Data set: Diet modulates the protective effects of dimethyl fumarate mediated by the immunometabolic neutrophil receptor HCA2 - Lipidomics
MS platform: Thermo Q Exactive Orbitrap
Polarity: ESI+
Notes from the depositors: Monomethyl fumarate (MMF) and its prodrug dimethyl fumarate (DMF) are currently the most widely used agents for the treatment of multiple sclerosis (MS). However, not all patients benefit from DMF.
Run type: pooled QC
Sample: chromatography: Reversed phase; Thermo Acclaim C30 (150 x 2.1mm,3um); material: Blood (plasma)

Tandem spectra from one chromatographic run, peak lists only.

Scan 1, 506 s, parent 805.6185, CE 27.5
- (184.0740, 100)
- (91.9526, 3)
- (86.0968, 5)

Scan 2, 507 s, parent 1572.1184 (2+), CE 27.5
- (1694.5261, 6)
- (1169.3291, 7)
- (829.5607, 19)
- (828.5546, 65)
- (807.5778, 9)
- (806.5767, 25)
- (770.4862, 15)
- (769.4830, 62)
- (766.5488, 10)
- (726.5636, 13)
- (725.5585, 26)
- (667.4955, 15)
- (666.4849, 48)
- (646.4954, 25)
- (645.4865, 100)
- (550.3294, 11)
- (543.4962, 12)
- (542.4922, 44)

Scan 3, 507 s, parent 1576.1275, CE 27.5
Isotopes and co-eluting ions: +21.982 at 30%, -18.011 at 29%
- (185.0768, 5)
- (184.0739, 100)
- (124.9998, 4)

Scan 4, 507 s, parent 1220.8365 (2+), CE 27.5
- (2268.8369, 15)
- (1121.9253, 10)
- (829.5566, 19)
- (828.5578, 36)
- (770.4938, 13)
- (769.4839, 32)
- (647.4994, 11)
- (646.4847, 17)
- (645.4875, 69)
- (621.6373, 10)
- (616.8837, 10)
- (564.3672, 9)
- (387.8792, 8)
- (220.2429, 8)
- (213.4261, 6)
- (184.0740, 100)
- (177.8011, 6)

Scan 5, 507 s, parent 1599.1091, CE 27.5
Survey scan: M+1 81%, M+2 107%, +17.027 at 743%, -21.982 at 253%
- (1318.8773, 20)
- (828.5692, 26)
- (789.8806, 19)
- (770.4807, 23)
- (769.4800, 27)
- (725.5652, 32)
- (708.6013, 16)
- (700.2097, 17)
- (666.4866, 69)
- (647.5463, 14)
- (646.4924, 23)
- (645.4879, 98)
- (544.0801, 15)
- (542.4918, 69)
- (508.2030, 17)
- (436.8641, 16)
- (184.0739, 100)
- (146.9817, 45)

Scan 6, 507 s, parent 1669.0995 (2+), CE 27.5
- (2044.9414, 8)
- (829.5523, 26)
- (828.5528, 67)
- (770.4870, 22)
- (769.4823, 57)
- (723.7244, 6)
- (666.4813, 8)
- (646.4883, 38)
- (645.4880, 100)
- (532.9461, 6)
- (280.8835, 6)
- (274.7214, 6)

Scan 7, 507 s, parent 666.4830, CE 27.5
- (542.4920, 100)
- (492.8553, 21)
- (335.1906, 18)
- (180.2341, 20)
- (146.9827, 39)
- (126.0701, 19)
- (91.9512, 62)

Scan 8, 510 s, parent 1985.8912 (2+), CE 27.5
- (3822.3501, 5)
- (3180.5229, 5)
- (2436.2222, 5)
- (1975.5311, 5)
- (829.5623, 22)
- (828.5537, 90)
- (806.5751, 4)
- (770.4841, 16)
- (769.4811, 72)
- (726.5660, 8)
- (725.5607, 29)
- (667.4917, 10)
- (666.4844, 45)
- (646.4934, 20)
- (645.4869, 100)
- (623.5093, 10)
- (543.4943, 6)
- (542.4922, 24)

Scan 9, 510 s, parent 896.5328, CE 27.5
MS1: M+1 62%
- (828.5582, 12)
- (769.4811, 31)
- (675.2568, 3)
- (645.4882, 100)
- (623.5025, 11)
- (146.9822, 44)
- (91.9530, 18)
- (86.0968, 29)

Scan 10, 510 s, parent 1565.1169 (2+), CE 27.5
- (1095.2528, 26)
- (828.5533, 66)
- (772.5667, 23)
- (769.4771, 39)
- (728.1168, 25)
- (725.5643, 43)
- (667.4929, 27)
- (666.4897, 100)
- (645.4929, 61)
- (619.0590, 24)
- (542.4938, 69)
- (277.5750, 17)

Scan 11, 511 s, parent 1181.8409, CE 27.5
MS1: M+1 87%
- (830.5547, 13)
- (829.5508, 12)
- (771.4853, 11)
- (770.4792, 16)
- (769.4730, 27)
- (725.5475, 11)
- (667.4886, 16)
- (666.4826, 27)
- (647.4906, 29)
- (646.4924, 57)
- (645.4891, 84)
- (544.4989, 19)
- (543.4944, 36)
- (542.4915, 45)
- (146.9825, 100)
- (91.9548, 25)
- (91.9483, 37)
- (86.0968, 55)

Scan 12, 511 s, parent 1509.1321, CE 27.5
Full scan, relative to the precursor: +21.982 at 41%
- (184.0739, 100)
- (125.0001, 3)
